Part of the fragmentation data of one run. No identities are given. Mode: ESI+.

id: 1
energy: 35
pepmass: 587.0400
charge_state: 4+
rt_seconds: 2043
	533.355, 5
	550.443, 5
	557.855, 6
	563.419, 4
	566.306, 9
	569.233, 6
	569.862, 9
	572.816, 11
	573.863, 16
	574.558, 5
	575.631, 20
	576.383, 18
	577.393, 17
	578.315, 10
	579.113, 5
	624.057, 8
	625.515, 7
	653.788, 12
	674.433, 11
	675.233, 8
	676.683, 9
	683.115, 27
	700.913, 26
	706.591, 100
	707.250, 31
	721.302, 6
	739.336, 22
	745.093, 90
	1833.187, 4
	1900.061, 16
	1917.256, 5
	1923.271, 18
	1924.583, 5
	1932.909, 6
	1964.288, 8
	1980.171, 16

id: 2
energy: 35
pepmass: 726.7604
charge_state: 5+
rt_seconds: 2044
	651.928, 6
	655.503, 7
	672.910, 7
	693.891, 13
	696.694, 12
	699.016, 8
	702.444, 6
	707.152, 6
	708.239, 11
	709.310, 6
	710.895, 19
	712.794, 19
	714.964, 10
	716.352, 24
	717.958, 10
	739.101, 12
	777.064, 8
	786.672, 13
	806.437, 46
	808.724, 7
	811.255, 6
	814.742, 6
	823.023, 25
	834.992, 38
	847.573, 15
	862.869, 8
	866.977, 61
	868.801, 6
	1930.429, 8
	1941.023, 100
	1942.498, 21
	1946.204, 6
	1947.161, 9
	1960.042, 16
	1983.440, 6
	1991.203, 20

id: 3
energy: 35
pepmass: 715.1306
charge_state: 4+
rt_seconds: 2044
	536.181, 14
	640.010, 10
	652.784, 11
	653.984, 13
	660.749, 12
	681.959, 13
	689.362, 14
	691.418, 14
	692.565, 69
	693.674, 20
	696.566, 24
	699.181, 19
	701.816, 25
	702.609, 15
	704.354, 16
	705.311, 13
	745.538, 13
	772.441, 15
	774.054, 12
	804.325, 22
	810.416, 35
	816.447, 11
	832.230, 15
	842.575, 15
	874.298, 27
	880.432, 100
	893.671, 10
	1859.162, 10
	1874.540, 13
	1903.704, 13
	1959.171, 14
	1962.621, 15
	1967.332, 10
	1975.186, 28
	1994.869, 39
	1998.806, 24

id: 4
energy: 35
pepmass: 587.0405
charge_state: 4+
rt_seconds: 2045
	554.707, 8
	564.609, 6
	566.701, 10
	569.427, 4
	570.368, 4
	573.200, 6
	573.826, 8
	574.899, 6
	575.902, 11
	576.874, 8
	578.163, 13
	625.003, 4
	647.966, 5
	654.046, 13
	674.611, 11
	683.151, 14
	684.039, 5
	700.208, 4
	701.212, 7
	706.727, 100
	709.909, 4
	725.682, 6
	739.441, 13
	740.371, 7
	744.836, 28
	745.442, 36
	795.087, 5
	1826.228, 6
	1859.294, 9
	1924.283, 14
	1933.959, 10
	1974.432, 5
	1977.573, 4
	1992.766, 6
	1993.997, 5
	1997.730, 5

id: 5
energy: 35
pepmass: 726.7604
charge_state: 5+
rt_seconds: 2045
	651.871, 10
	654.933, 13
	690.219, 8
	693.619, 19
	707.097, 14
	708.500, 14
	711.066, 15
	712.151, 18
	713.098, 31
	713.953, 12
	714.652, 18
	716.380, 52
	717.382, 18
	767.466, 11
	797.983, 8
	802.163, 17
	806.528, 74
	810.531, 9
	811.460, 8
	814.478, 19
	818.655, 17
	820.856, 8
	822.750, 12
	834.919, 59
	862.818, 23
	867.057, 100
	871.631, 15
	1845.270, 10
	1891.875, 33
	1929.250, 8
	1970.670, 60
	1976.839, 11
	1985.335, 17
	1986.483, 22
	1992.099, 93
	1994.689, 16

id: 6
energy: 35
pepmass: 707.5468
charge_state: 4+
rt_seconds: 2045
	451.396, 4
	636.147, 8
	653.052, 6
	664.909, 6
	667.330, 6
	672.214, 9
	675.189, 6
	679.503, 6
	686.826, 100
	688.982, 5
	689.991, 10
	693.158, 9
	694.331, 72
	696.539, 6
	785.948, 6
	794.582, 14
	807.965, 5
	835.342, 17
	842.703, 7
	847.220, 8
	855.373, 4
	883.683, 6
	1898.045, 8
	1911.758, 18
	1914.530, 6
	1920.377, 10
	1956.726, 5
	1963.183, 36
	1965.045, 4
	1967.438, 12
	1970.639, 33
	1971.680, 5
	1989.204, 7
	1990.107, 5
	1993.533, 15
	1999.637, 4

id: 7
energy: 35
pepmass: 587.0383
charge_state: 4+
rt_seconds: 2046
	541.599, 5
	568.989, 6
	570.139, 3
	572.852, 6
	573.818, 11
	576.202, 10
	578.222, 7
	578.976, 4
	624.921, 7
	648.193, 6
	653.988, 6
	654.722, 3
	659.564, 3
	674.463, 6
	683.090, 17
	683.842, 3
	700.835, 9
	706.716, 100
	725.392, 4
	738.411, 5
	739.432, 7
	742.402, 4
	745.195, 60
	1835.847, 3
	1909.178, 9
	1932.048, 4
	1934.029, 26
	1937.881, 4
	1941.613, 3
	1956.854, 5
	1969.946, 4
	1975.976, 8

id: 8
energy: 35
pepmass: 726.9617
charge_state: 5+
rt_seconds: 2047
	671.898, 19
	690.267, 12
	693.806, 25
	706.507, 11
	707.744, 13
	708.430, 16
	710.928, 24
	712.101, 10
	712.814, 49
	713.940, 15
	715.045, 22
	716.287, 39
	717.333, 15
	767.798, 12
	806.561, 79
	810.195, 17
	811.063, 14
	814.570, 22
	818.670, 18
	822.934, 14
	834.970, 34
	838.972, 20
	847.953, 14
	867.111, 100
	871.803, 11
	1841.846, 10
	1866.440, 11
	1870.408, 11
	1916.431, 74
	1933.896, 16
	1936.969, 15
	1939.097, 30
	1945.147, 14
	1950.893, 16
	1954.351, 81
	1985.234, 14

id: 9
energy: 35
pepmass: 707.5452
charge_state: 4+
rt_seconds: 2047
	451.336, 4
	667.392, 11
	671.446, 3
	677.549, 4
	683.841, 4
	686.813, 100
	687.879, 3
	688.944, 10
	689.987, 8
	694.228, 59
	696.812, 4
	698.756, 5
	741.346, 4
	799.419, 4
	808.691, 3
	835.217, 8
	841.397, 4
	843.036, 4
	846.985, 6
	1938.589, 4
	1940.257, 21
	1947.249, 9
	1949.621, 9

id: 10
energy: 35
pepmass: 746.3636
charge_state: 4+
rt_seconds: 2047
	570.417, 9
	670.890, 7
	682.716, 7
	689.131, 10
	713.324, 8
	721.758, 8
	729.931, 16
	731.463, 9
	732.325, 17
	734.654, 16
	735.585, 15
	737.428, 10
	776.883, 7
	811.177, 7
	812.031, 6
	817.384, 100
	818.035, 50
	830.601, 10
	835.004, 21
	855.965, 54
	856.666, 11
	863.683, 7
	891.465, 9
	894.007, 16
	895.090, 7
	899.261, 6
	918.040, 96
	961.409, 15
	962.178, 16
	978.352, 8
	1795.433, 21
	1908.336, 8
	1921.859, 16
	1964.586, 7
	1974.783, 12
	1991.844, 15

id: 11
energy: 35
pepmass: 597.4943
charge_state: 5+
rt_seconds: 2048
	455.687, 18
	534.310, 34
	535.254, 27
	536.651, 27
	564.423, 9
	579.113, 14
	583.535, 10
	585.500, 34
	586.331, 10
	587.087, 14
	588.065, 10
	604.568, 14
	609.058, 46
	613.369, 99
	614.083, 23
	642.234, 31
	682.716, 100
	683.792, 24
	688.588, 41
	689.192, 31
	715.445, 19
	717.471, 10
	721.418, 19
	722.091, 18
	726.189, 24
	747.568, 18
	751.843, 10
	752.594, 9
	767.790, 10
	776.754, 23
	1852.309, 11
	1982.747, 11
	1988.387, 9
	1989.874, 45
	1992.925, 12
	1999.536, 17

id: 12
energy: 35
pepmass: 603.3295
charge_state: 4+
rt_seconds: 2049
	487.110, 40
	557.213, 19
	561.176, 15
	566.379, 28
	570.824, 69
	574.778, 16
	582.280, 24
	585.230, 23
	588.024, 16
	589.661, 29
	590.368, 30
	592.399, 23
	593.827, 46
	594.799, 87
	595.587, 17
	680.531, 16
	684.627, 22
	686.039, 78
	689.281, 16
	713.056, 20
	714.026, 14
	723.684, 45
	727.055, 83
	730.126, 23
	754.462, 33
	760.640, 100
	934.563, 19
	1918.852, 14
	1935.177, 62
	1956.785, 24
	1959.969, 29
	1969.518, 20
	1975.360, 43
	1989.172, 27
	1993.005, 15
	1996.283, 36

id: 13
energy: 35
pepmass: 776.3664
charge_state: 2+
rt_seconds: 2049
	604.064, 11
	616.864, 9
	644.255, 24
	653.366, 51
	673.383, 20
	680.107, 10
	684.331, 20
	688.991, 14
	694.061, 61
	698.816, 11
	702.813, 90
	703.583, 13
	717.812, 9
	739.418, 12
	740.203, 11
	747.056, 10
	748.644, 8
	751.494, 12
	752.894, 17
	757.578, 19
	758.610, 15
	760.560, 17
	761.581, 11
	762.307, 10
	765.190, 26
	765.960, 11
	815.606, 10
	846.648, 11
	879.437, 53
	882.145, 13
	908.077, 8
	935.557, 26
	1077.676, 13
	1176.665, 100
	1177.716, 13
	1305.645, 28

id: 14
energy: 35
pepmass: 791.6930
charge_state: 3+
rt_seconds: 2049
	698.928, 19
	739.584, 13
	750.820, 21
	759.043, 21
	764.759, 20
	768.982, 58
	770.892, 14
	773.257, 33
	773.976, 39
	777.361, 35
	778.019, 16
	779.787, 60
	781.378, 42
	840.403, 25
	878.168, 24
	894.917, 16
	908.315, 15
	961.809, 26
	999.178, 13
	1112.212, 32
	1121.024, 37
	1235.747, 13
	1757.487, 15
	1872.494, 100
	1929.956, 28
	1933.080, 69
	1942.130, 33
	1964.299, 16
	1970.166, 49
	1973.907, 64
	1975.948, 20
	1984.297, 23
	1985.769, 16
	1991.806, 25
	1997.875, 16
	1999.010, 39

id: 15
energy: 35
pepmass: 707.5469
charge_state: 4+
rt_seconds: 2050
	667.370, 3
	676.542, 5
	679.815, 4
	682.449, 3
	686.830, 100
	687.853, 6
	689.142, 9
	689.828, 19
	694.257, 84
	695.493, 5
	696.847, 5
	835.286, 13
	842.391, 5
	1780.607, 5
	1829.585, 4
	1852.153, 4
	1878.589, 15
	1928.238, 18
	1966.518, 8
	1982.663, 13
	1992.998, 5
	1996.912, 3

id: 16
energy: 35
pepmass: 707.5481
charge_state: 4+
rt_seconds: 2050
	685.298, 3
	686.913, 100
	689.337, 5
	690.101, 9
	693.841, 8
	694.486, 71
	698.768, 4
	775.381, 3
	835.367, 9
	836.207, 4
	842.446, 7
	847.092, 5
	1881.268, 4
	1884.394, 4
	1955.776, 13
	1956.976, 4
	1978.865, 3
	1987.453, 6
	1998.401, 3

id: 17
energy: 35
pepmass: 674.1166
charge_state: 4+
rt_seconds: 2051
	491.895, 4
	613.121, 19
	615.734, 4
	620.020, 34
	645.033, 5
	647.542, 5
	652.036, 64
	653.203, 6
	656.167, 4
	657.075, 5
	660.098, 5
	661.131, 12
	662.244, 4
	740.054, 4
	756.278, 24
	756.994, 7
	812.158, 12
	817.449, 6
	826.445, 100
	869.483, 7
	1856.267, 5
	1865.224, 8
	1870.438, 5
	1890.442, 4
	1922.270, 13
	1936.825, 5
	1941.824, 5
	1964.019, 4
	1973.229, 12
	1974.641, 10
	1980.302, 26
	1981.123, 4
	1984.238, 7
	1987.261, 16
	1991.164, 88
	1997.449, 5

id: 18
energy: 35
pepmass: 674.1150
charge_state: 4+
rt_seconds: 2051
	536.584, 5
	613.153, 18
	620.120, 31
	624.397, 5
	652.144, 53
	653.135, 9
	654.091, 3
	656.269, 4
	660.759, 9
	756.168, 13
	756.832, 19
	812.066, 6
	812.836, 7
	826.533, 100
	869.134, 13
	1918.042, 8
	1949.204, 8
	1954.013, 6
	1991.435, 20

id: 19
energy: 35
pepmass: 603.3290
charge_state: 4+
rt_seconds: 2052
	338.307, 5
	487.523, 5
	539.548, 5
	545.389, 5
	564.361, 5
	570.784, 7
	583.662, 5
	585.808, 6
	589.131, 6
	590.002, 8
	594.830, 13
	686.019, 16
	723.733, 8
	726.979, 13
	760.731, 21
	1695.312, 4
	1717.826, 6
	1873.537, 11
	1889.786, 7
	1915.513, 14
	1917.043, 11
	1927.264, 32
	1928.611, 5
	1959.674, 6
	1962.220, 9
	1969.483, 9
	1970.299, 12
	1975.149, 8
	1980.190, 11
	1988.853, 40
	1990.426, 40
	1991.124, 9
	1992.600, 100
	1994.930, 10
	1997.481, 13
	1998.699, 13

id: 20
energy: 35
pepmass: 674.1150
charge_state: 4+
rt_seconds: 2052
	536.337, 5
	541.877, 3
	613.231, 14
	620.145, 34
	624.349, 4
	652.129, 63
	653.157, 5
	654.122, 3
	660.736, 4
	665.042, 4
	756.452, 29
	757.269, 4
	812.309, 13
	820.614, 4
	826.603, 100
	868.787, 4
	869.435, 9
	1862.519, 3
	1904.278, 4
	1965.564, 7
	1967.792, 4
	1972.922, 4

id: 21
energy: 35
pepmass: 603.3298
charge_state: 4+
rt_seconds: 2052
	338.365, 10
	444.416, 10
	481.677, 13
	487.218, 29
	563.406, 10
	566.529, 13
	570.857, 56
	582.090, 15
	582.913, 10
	585.419, 14
	586.373, 12
	587.489, 14
	588.671, 10
	589.608, 18
	590.529, 18
	592.068, 17
	592.777, 9
	594.791, 100
	595.934, 8
	680.545, 19
	684.247, 15
	684.935, 9
	686.069, 41
	723.741, 23
	727.090, 55
	744.494, 17
	754.855, 17
	760.752, 67
	1862.073, 15
	1890.699, 16
	1900.260, 9
	1971.508, 40
	1977.843, 11
	1986.935, 12
	1988.965, 28
	1997.721, 15

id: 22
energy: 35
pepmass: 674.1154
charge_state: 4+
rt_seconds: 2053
	536.502, 4
	613.087, 25
	620.009, 30
	624.350, 6
	652.038, 60
	652.977, 11
	660.923, 3
	662.091, 3
	665.144, 6
	756.313, 23
	812.042, 9
	812.645, 5
	826.409, 100
	869.110, 13
	1903.834, 3
	1920.790, 5
	1938.788, 5
	1955.511, 32
	1960.215, 5
	1974.238, 15
	1984.672, 21
	1992.673, 5
	1993.935, 6
	1997.822, 10
	1998.785, 8

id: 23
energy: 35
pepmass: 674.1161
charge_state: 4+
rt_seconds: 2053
	491.982, 4
	536.560, 7
	613.147, 22
	620.158, 32
	647.483, 5
	652.138, 86
	653.740, 4
	655.709, 4
	756.308, 22
	756.985, 5
	812.003, 8
	812.766, 5
	826.481, 100
	869.199, 11
	1957.748, 8
	1959.929, 7
	1960.616, 22
	1969.384, 5
	1985.380, 10
	1996.138, 4
	1999.476, 16

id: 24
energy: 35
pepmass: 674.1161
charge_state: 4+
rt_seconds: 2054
	536.428, 3
	612.990, 22
	619.816, 23
	633.203, 3
	647.439, 6
	650.223, 5
	651.921, 76
	653.081, 5
	656.701, 4
	658.019, 4
	660.066, 11
	756.314, 33
	812.012, 10
	812.685, 3
	826.319, 100
	869.050, 15
	1901.797, 7
	1958.950, 13
	1968.314, 5
	1969.935, 4
	1981.019, 3
	1995.369, 4
	1996.957, 6
	1998.137, 5
	1999.490, 6

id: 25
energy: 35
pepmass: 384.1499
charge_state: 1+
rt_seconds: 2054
	349.091, 100
	366.949, 91

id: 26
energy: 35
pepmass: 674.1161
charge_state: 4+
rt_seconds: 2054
	491.977, 3
	613.193, 22
	620.145, 29
	624.402, 3
	652.197, 73
	756.145, 12
	756.825, 19
	812.280, 10
	826.538, 100
	869.177, 13
	1899.882, 8
	1993.216, 4
	1996.769, 7

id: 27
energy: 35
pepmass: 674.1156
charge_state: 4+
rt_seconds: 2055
	491.955, 3
	536.324, 3
	613.061, 20
	620.061, 28
	624.256, 4
	647.353, 4
	652.028, 66
	653.367, 3
	657.766, 4
	662.458, 5
	756.368, 36
	812.238, 12
	826.420, 100
	869.122, 15
	1919.515, 6
	1959.183, 9
	1979.690, 3
	1992.554, 3
	1995.709, 4

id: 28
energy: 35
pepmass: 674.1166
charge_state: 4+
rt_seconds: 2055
	536.653, 5
	613.211, 17
	620.012, 29
	624.096, 6
	652.137, 84
	756.334, 20
	756.960, 7
	812.199, 12
	826.552, 100
	869.391, 8
	1904.268, 3
	1932.752, 9
	1949.710, 11
	1960.978, 6
	1971.601, 5
	1976.808, 4
	1983.183, 15
	1992.873, 4
	1995.672, 7
	1997.429, 20
	1999.810, 11

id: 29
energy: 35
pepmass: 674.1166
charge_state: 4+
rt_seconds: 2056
	491.906, 5
	536.451, 5
	612.956, 33
	615.426, 6
	616.776, 3
	620.048, 18
	630.328, 3
	638.231, 5
	651.989, 80
	655.251, 5
	656.391, 4
	657.283, 3
	660.005, 5
	661.125, 7
	662.592, 7
	756.265, 35
	788.198, 3
	804.956, 3
	812.048, 11
	812.734, 4
	826.271, 100
	827.570, 3
	868.941, 12
	1919.503, 5
	1969.954, 5
	1980.896, 8
	1988.011, 7
	1992.273, 10
	1996.988, 24

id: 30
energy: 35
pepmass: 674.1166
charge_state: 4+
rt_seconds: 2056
	536.521, 3
	613.237, 18
	620.246, 28
	624.319, 4
	652.170, 61
	665.537, 3
	756.073, 8
	756.687, 19
	812.337, 9
	826.630, 100
	869.358, 13
	1920.546, 5
	1968.168, 10
	1972.432, 6
	1975.120, 7
	1977.484, 3

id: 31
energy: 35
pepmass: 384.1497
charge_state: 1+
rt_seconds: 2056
	349.155, 100
	366.412, 16
	367.133, 61
	374.678, 6

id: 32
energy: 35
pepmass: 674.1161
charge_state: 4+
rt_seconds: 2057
	491.885, 4
	536.347, 4
	613.008, 37
	614.330, 3
	619.974, 41
	624.270, 4
	644.884, 3
	651.914, 64
	653.201, 6
	656.175, 3
	658.405, 4
	659.641, 5
	660.717, 3
	756.281, 38
	811.989, 12
	826.303, 100
	839.186, 3
	869.102, 17
	1888.811, 10
	1960.932, 7
	1979.427, 22
	1999.302, 48

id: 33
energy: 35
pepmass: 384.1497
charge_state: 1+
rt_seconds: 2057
	349.031, 100
	366.979, 64

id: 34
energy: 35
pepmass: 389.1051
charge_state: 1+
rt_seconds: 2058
	271.193, 36
	289.082, 100
	371.178, 30

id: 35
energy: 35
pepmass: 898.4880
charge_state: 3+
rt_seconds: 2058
	666.575, 26
	682.217, 62
	826.924, 18
	839.682, 32
	868.794, 18
	869.404, 33
	870.504, 26
	872.490, 23
	874.235, 18
	877.605, 96
	880.090, 30
	881.733, 18
	882.957, 24
	929.409, 28
	941.466, 20
	989.265, 19
	993.161, 28
	996.416, 59
	997.060, 35
	1026.252, 52
	1027.151, 24
	1048.736, 21
	1071.702, 21
	1082.721, 20
	1083.634, 23
	1132.377, 27
	1133.582, 22
	1238.959, 35
	1267.844, 18
	1331.684, 94
	1332.723, 67
	1890.279, 20
	1934.973, 42
	1977.420, 34
	1990.486, 100
	1995.088, 58

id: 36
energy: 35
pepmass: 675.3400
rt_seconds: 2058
	607.176, 8
	613.531, 27
	619.845, 6
	620.518, 42
	624.683, 8
	645.216, 5
	648.382, 4
	650.077, 3
	652.420, 100
	653.383, 7

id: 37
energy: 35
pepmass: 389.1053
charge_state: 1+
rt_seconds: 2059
	271.121, 31
	289.092, 100
	290.146, 6
	371.179, 35

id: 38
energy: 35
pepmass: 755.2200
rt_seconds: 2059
	517.365, 17
	577.043, 37
	608.260, 21
	624.310, 17
	628.268, 20
	634.962, 28
	640.184, 17
	658.152, 16
	659.079, 33
	659.789, 24
	681.366, 23
	684.234, 26
	685.087, 34
	693.704, 26
	705.550, 50
	707.463, 33
	717.221, 32
	718.191, 26
	723.460, 20
	724.179, 25
	726.489, 62
	727.668, 18
	729.131, 35
	731.925, 19
	734.258, 66
	735.860, 42
	737.538, 49
	738.602, 54
	740.279, 60
	741.107, 42
	742.036, 100
	742.872, 46
	744.194, 21
	745.107, 38
	745.918, 27
	747.215, 78

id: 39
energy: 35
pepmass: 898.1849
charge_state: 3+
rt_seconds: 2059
	643.807, 13
	668.065, 14
	682.219, 47
	702.858, 14
	821.449, 18
	826.417, 25
	839.567, 14
	849.728, 12
	865.577, 20
	868.959, 41
	869.725, 20
	871.253, 19
	874.335, 22
	877.642, 49
	880.513, 30
	885.086, 35
	886.294, 26
	889.235, 21
	928.709, 16
	989.253, 15
	996.573, 58
	999.214, 23
	1019.387, 12
	1026.446, 47
	1082.594, 16
	1100.288, 11
	1133.967, 13
	1239.513, 17
	1331.691, 55
	1332.616, 36
	1927.663, 18
	1941.289, 71
	1961.026, 100
	1969.980, 24
	1986.033, 74
	1997.276, 12

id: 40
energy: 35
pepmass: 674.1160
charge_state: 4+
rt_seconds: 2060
	218.147, 3
	428.187, 4
	492.020, 4
	536.595, 7
	607.255, 4
	613.302, 35
	614.643, 5
	620.217, 52
	636.226, 4
	647.400, 3
	652.268, 100
	652.958, 18
	654.120, 6
	656.890, 6
	659.091, 5
	661.006, 3
	756.698, 47
	757.953, 5
	758.775, 6
	812.054, 9
	812.936, 6
	813.698, 4
	821.041, 3
	826.488, 90
	827.110, 76
	828.340, 4
	869.345, 24
	1857.965, 4
	1924.869, 4
	1929.230, 8
	1934.020, 4

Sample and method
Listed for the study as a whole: food metagenome, blank sample
MS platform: LTQ-FT (Thermo Fisher Scientific)
Sample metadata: organism: food metagenome; food: Bread
Study: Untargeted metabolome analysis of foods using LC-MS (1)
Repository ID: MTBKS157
